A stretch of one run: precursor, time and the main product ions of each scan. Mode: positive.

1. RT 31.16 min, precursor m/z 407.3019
360.1628 999
361.1731 248
362.1169 34

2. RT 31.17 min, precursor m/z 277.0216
137.1034 42
198.8994 61
214.9863 165
217.0477 999
234.8099 22
259.0472 136

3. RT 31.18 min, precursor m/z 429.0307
234.8987 302
268.9888 40
311.1483 33
336.1615 203
337.1992 72
338.2208 137
354.1225 33
356.1056 32
366.0941 212
381.0060 32
382.0250 410
383.3100 231
384.0830 999
385.0276 228
408.9011 74
410.0870 63
411.0044 236
411.8180 639
412.8947 75
427.1086 40

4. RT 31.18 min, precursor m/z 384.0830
336.0896 231
337.0932 76
338.2435 999
339.1982 177

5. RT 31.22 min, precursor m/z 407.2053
360.2037 999
361.1580 253
362.1898 36

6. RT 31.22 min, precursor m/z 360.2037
241.7688 496
261.8559 178
298.9097 264
319.0305 402
331.9625 170
341.0213 335
342.8822 999
343.9703 198

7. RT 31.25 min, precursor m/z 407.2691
360.1627 999
361.1666 285
362.2224 34

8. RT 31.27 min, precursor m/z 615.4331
341.1041 27
377.7758 28
406.0110 37
480.7363 115
481.8337 27
562.8240 25
597.1701 32
598.0705 27
606.8716 999
607.8528 144

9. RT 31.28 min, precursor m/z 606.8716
133.1055 111
177.1349 225
221.0181 294
264.8587 172
309.1131 101
333.6519 112
341.0983 275
353.0630 96
355.7083 462
377.6692 478
385.0346 216
399.4500 146
471.8901 290
472.7994 157
480.5331 999
481.1844 460
553.5410 103
562.5129 171
584.6640 202
585.4843 119
591.0506 107
598.2553 109

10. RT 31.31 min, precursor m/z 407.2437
360.1513 999
361.1259 238
362.2285 41
388.9075 26

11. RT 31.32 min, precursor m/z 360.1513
232.8261 48
263.2744 82
276.8376 83
304.1581 82
305.1424 155
312.7028 57
319.1847 57
320.0770 96
342.9440 999

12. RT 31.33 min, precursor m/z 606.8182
133.0060 133
177.0973 118
199.0682 64
220.9994 178
243.2090 57
265.0321 90
295.7851 80
317.6702 92
341.1766 99
352.8850 75
377.7962 237
384.9804 166
399.6624 90
421.6886 67
472.2966 259
480.6615 999
481.8314 108
562.6215 132
563.2682 65
584.6761 189
585.3735 99
591.2503 68

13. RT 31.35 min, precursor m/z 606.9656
133.0914 88
177.0808 122
221.1031 123
243.0650 54
264.9752 130
308.9940 73
333.7426 164
341.0699 135
352.9783 61
355.7032 261
385.1296 224
386.1496 70
399.7256 206
471.9813 205
480.7321 999
481.7760 95
553.6277 50
562.5256 120
563.1808 106
584.7441 291
591.1373 83
598.0606 66

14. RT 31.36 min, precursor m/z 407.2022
360.1977 999
361.1703 261
362.1849 41
388.9170 20

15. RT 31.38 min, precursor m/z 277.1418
199.2414 70
215.1693 24
216.9864 999
258.2469 23
259.2712 107
275.2151 32

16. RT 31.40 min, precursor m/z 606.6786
133.0630 79
177.0982 92
199.0380 76
221.0592 208
264.9572 98
309.1241 40
334.1666 48
341.1458 90
352.9566 51
355.6593 230
377.6718 234
385.0633 97
421.4235 43
471.9992 157
472.8261 81
480.6992 999
481.8012 42
562.8168 196
584.5469 106
585.2592 75
591.1400 75
597.9875 47

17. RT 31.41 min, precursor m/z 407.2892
360.2390 999
361.1506 205
362.1496 41

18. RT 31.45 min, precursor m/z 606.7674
133.0836 133
176.9627 174
199.0903 79
221.1175 274
242.9337 107
252.1823 62
265.0487 94
309.0714 67
333.6714 193
341.0920 131
355.8038 367
378.2579 133
385.1819 169
421.8096 104
472.3332 249
480.7086 999
481.3508 350
562.5741 103
563.4203 113
584.7410 203
585.3782 90
591.0320 109

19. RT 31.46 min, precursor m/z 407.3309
360.1241 999
361.1918 260
362.2164 32

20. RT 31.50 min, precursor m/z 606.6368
133.1001 82
176.9482 115
221.1920 152
243.0180 101
252.1351 52
265.0284 50
308.9967 44
317.3462 49
341.1289 80
353.0686 51
355.6781 333
377.7399 199
385.0824 122
396.9615 47
458.4713 57
472.2607 197
480.7642 999
481.6802 63
562.5317 168
563.4067 102
584.8913 215
591.2133 83

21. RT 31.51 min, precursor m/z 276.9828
199.0708 90
217.0171 999
218.0555 135
230.9851 21
259.1168 72

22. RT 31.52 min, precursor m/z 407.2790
360.2169 999
361.1779 233
362.2052 28

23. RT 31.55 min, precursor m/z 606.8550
133.0864 75
176.9993 137
199.1380 78
221.1146 129
230.1706 57
243.0220 61
264.9090 108
308.9200 89
333.6709 123
341.0554 113
353.0033 62
355.6645 273
377.6795 253
384.9122 121
397.0596 49
472.2055 245
480.7514 999
562.7357 243
564.0245 95
584.8260 235
591.0765 90
598.0068 55

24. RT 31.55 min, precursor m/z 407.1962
360.0912 999
361.1983 260
362.2214 32
389.0551 21
407.2005 44

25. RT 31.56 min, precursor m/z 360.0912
251.2153 82
288.9664 92
300.7983 90
302.7245 144
304.1378 190
315.0277 166
319.0551 68
342.9770 138
343.7548 999

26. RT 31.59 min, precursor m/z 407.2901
360.0926 999
361.2253 295
362.2268 40

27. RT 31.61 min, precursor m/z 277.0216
199.0065 162
217.0342 999
234.1750 37
259.0659 211

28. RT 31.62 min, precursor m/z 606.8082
133.0051 100
177.0172 101
199.0952 80
221.0320 113
242.9777 69
264.9073 81
309.1793 54
333.6812 148
341.1361 103
353.1252 57
355.7740 288
377.7048 265
385.0111 139
421.6877 169
472.2353 236
480.7325 999
481.6786 85
562.7536 174
563.8372 95
584.7604 191
591.1686 78
598.3370 51

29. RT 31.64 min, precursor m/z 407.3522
360.0939 999
361.1631 242
362.2188 38

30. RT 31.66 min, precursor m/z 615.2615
177.0851 21
341.1092 36
355.7539 30
384.8929 21
399.7773 33
406.1254 47
480.9051 155
562.8174 34
584.9034 21
597.0884 33
598.0342 36
606.6839 999
607.3881 657

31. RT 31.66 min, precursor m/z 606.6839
133.1159 148
177.0018 120
199.0731 48
221.0590 159
242.9884 59
265.0739 82
297.2572 45
309.0042 51
333.6700 121
341.0839 117
353.3080 36
355.7148 317
385.1402 121
421.6703 99
472.2116 226
480.7190 999
481.6617 80
516.9342 40
562.6260 157
563.5366 37
584.7565 205
590.9721 83

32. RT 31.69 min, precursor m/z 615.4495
231.0978 21
341.0126 37
355.8340 23
377.8738 32
385.2095 22
406.1687 24
480.8416 170
562.8541 35
585.0001 33
596.9925 30
597.9662 38
606.7328 999
607.3555 715
608.4022 50

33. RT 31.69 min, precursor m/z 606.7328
133.0864 86
177.0868 163
199.0373 84
220.9398 158
243.0905 51
265.0544 98
333.6966 102
341.1051 131
353.0341 60
355.6644 214
377.7943 256
385.0199 122
421.4156 55
472.2308 174
480.7752 999
481.6920 50
509.5457 41
562.8107 170
564.0217 52
584.9348 187
591.0035 140
598.2134 54

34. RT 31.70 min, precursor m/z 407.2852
360.0935 999
361.1823 285
362.2284 39

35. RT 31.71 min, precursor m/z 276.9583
95.1215 76
135.0245 36
163.0711 26
191.1498 71
193.1219 38
199.0243 156
215.0913 69
216.9377 999
235.1309 57
259.1482 99

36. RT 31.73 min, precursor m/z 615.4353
231.0960 24
295.6995 21
341.2434 38
377.7244 37
399.7336 30
405.9572 46
415.1722 25
471.8948 21
480.8679 161
562.5099 31
584.9114 32
597.0441 36
597.9583 42
598.9236 35
606.6505 999
607.3141 832
608.2974 40

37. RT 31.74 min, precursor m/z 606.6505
133.0685 80
177.0555 123
199.0518 75
221.0409 199
265.0083 67
265.9492 46
308.8759 56
333.6577 134
341.1199 156
355.7776 321
385.2245 119
399.6841 185
421.6515 175
472.0897 182
472.8880 86
480.7558 999
481.7392 64
562.6669 151
563.4233 77
584.7463 211
590.9407 72
598.0477 48

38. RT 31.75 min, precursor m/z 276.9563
215.1015 64
217.0285 999
218.0573 38
219.2779 35
233.9277 34
234.9225 123
259.0839 142
275.2539 54

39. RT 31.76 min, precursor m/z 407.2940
360.1186 999
361.1983 250
362.1650 32

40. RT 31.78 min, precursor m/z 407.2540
360.1432 999
361.1615 245
362.2004 38

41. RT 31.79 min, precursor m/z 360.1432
300.7415 168
314.8574 999
318.9807 326
329.8612 135
342.8537 412
344.1596 85

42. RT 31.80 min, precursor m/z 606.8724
133.1105 151
177.0820 212
199.1376 135
221.0523 243
265.0542 151
282.0156 67
295.7102 189
309.0193 95
333.7720 152
341.0334 164
356.3192 153
385.0761 265
399.7048 131
464.2011 68
472.1990 296
480.6549 999
481.3049 559
562.6062 249
563.4843 91
584.7641 250
591.0604 129
598.1589 71

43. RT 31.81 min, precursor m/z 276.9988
108.9967 48
148.8879 42
179.1120 42
199.1300 243
215.0925 59
216.9187 999
233.9624 65
258.2043 119
259.0244 262

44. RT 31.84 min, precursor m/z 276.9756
181.0867 88
199.1309 30
216.9673 999
231.0384 87
258.9786 126

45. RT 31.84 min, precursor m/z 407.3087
360.1321 999
361.1656 279
362.2164 40

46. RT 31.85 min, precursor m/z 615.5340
133.1062 23
231.0860 34
341.1594 36
355.6970 29
377.4092 29
378.1245 25
384.9362 30
406.2307 53
415.0392 20
480.7801 127
481.5892 24
562.7869 28
596.7725 21
598.5673 49
606.6412 999
607.3579 760

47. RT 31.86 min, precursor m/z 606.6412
177.0088 115
221.0966 147
264.9154 81
297.2651 56
308.9103 75
341.1011 143
353.1583 37
356.3839 46
378.1440 59
384.9756 155
386.0546 50
397.0592 38
400.2817 55
421.3667 116
443.5271 57
472.1556 138
480.7567 999
509.2912 47
562.5869 167
563.2867 59
584.8007 189
591.0537 111

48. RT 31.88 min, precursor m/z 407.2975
360.1468 999
361.2048 228
362.2448 28

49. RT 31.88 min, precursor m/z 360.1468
211.0814 833
262.0129 534
289.0669 465
314.8957 913
318.8041 999
319.6671 646
342.7750 495
344.0175 363

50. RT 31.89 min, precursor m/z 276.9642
95.0399 21
171.1200 28
198.8988 81
215.0863 50
216.9579 999
220.1884 43
234.0718 27
259.1306 118
275.0520 29

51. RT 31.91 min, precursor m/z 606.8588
133.0556 107
177.0902 90
221.0736 288
264.9558 79
341.1060 101
355.7410 285
385.0070 142
399.6842 185
421.7617 112
436.7298 91
449.8311 76
458.8503 70
471.8784 174
472.5541 112
480.6659 999
481.7218 82
508.3264 81
562.5771 111
563.4963 85
584.6601 221
591.0948 138
598.2592 76

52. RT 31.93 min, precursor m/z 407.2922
360.0905 999
361.1715 289
362.2910 39

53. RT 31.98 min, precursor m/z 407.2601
360.1588 999
361.1125 270
362.1826 43

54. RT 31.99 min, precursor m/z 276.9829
156.0660 50
198.9333 209
217.0589 999

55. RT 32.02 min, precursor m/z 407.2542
360.1847 999
361.1263 278
362.1609 55

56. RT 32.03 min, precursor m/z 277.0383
162.8629 50
198.9494 110
215.0438 151
216.9912 999
230.9458 29
235.0451 93
258.9382 225

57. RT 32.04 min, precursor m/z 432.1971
130.9931 659
236.9365 63
311.1228 36
339.1010 76
362.6666 49
367.1308 59
369.1972 999
370.2080 207
377.9477 39
378.9744 157
384.2616 88
385.0477 384
386.0915 85
388.1352 222
394.9290 36
395.9727 143
396.8336 258
412.2480 80
412.8878 276
413.9159 125
415.0035 259
430.0117 168

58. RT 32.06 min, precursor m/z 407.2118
360.1279 999
361.0789 297
362.2011 36
388.9740 27

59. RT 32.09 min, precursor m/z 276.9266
159.1269 31
198.9823 177
217.0198 999
221.1242 164
231.1078 28
259.0903 44

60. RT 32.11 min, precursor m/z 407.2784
360.2028 999
361.1535 233
362.2066 35

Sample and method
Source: Natranaeroarchaeum aerophilus
MS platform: LTQ XL
This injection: setting: hypersaline lake isolate; material: archaeal biomass lipid extract
Dataset: Lipidome of archaea From Hypersaline Lakes2
Keywords: amylolytic natronoarchaea, sulfur-respiring haloarchaea, hypersaline lakes, lipids, archaea
